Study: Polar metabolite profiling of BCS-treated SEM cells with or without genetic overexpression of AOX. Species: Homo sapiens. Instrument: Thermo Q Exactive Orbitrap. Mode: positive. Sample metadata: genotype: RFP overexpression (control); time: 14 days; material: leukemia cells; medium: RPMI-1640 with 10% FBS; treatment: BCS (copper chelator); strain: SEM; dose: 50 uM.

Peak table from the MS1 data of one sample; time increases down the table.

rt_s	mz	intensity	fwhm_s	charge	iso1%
224	474.007	3.4e5	65	-	-
224	229.081	1.2e5	29	-	-
224	446.224	1.1e5	10	-	-
224	721.500	1.1e5	111	-	-
224	242.284	1.1e5	40	-	-
224	447.011	1.0e5	56	-	-
224	442.910	9.3e4	56	-	-
224	476.003	6.1e4	34	-	-
224	145.072	5.9e4	13	-	-
224	459.991	5.6e4	40	-	-
224	174.076	4.0e4	13	-	-
226	449.967	4.2e5	67	-	-
226	171.076	1.1e5	21	-	-
226	271.063	7.1e4	29	-	-
226	759.212	5.6e4	22	1	73
226	400.253	5.2e4	19	-	-
226	127.111	4.4e4	13	-	-
227	226.074	1.2e5	22	-	-
227	328.108	6.2e4	95	-	-
227	814.681	4.6e4	28	-	-
227	538.163	4.2e4	15	-	-
229	283.078	4.5e4	13	-	-
230	272.112	9.2e4	22	-	-
230	450.972	7.8e4	35	-	-
230	157.072	4.7e4	9	-	-
230	90.547	4.1e4	12	-	-
232	270.060	4.5e5	31	-	-
232	143.081	2.3e5	16	-	-
232	445.925	1.1e5	45	-	-
232	209.101	1.1e5	45	-	-
232	258.073	8.8e4	63	-	-
232	245.193	5.6e4	10	-	-
232	283.174	5.2e4	28	-	-
232	219.174	5.0e4	12	-	-
233	199.026	3.0e5	19	-	-
233	331.146	1.2e5	19	-	-
233	257.065	7.0e4	26	-	-
233	297.241	4.9e4	12	-	-
233	368.262	3.8e4	13	-	-
234	201.024	1.0e5	18	-	-
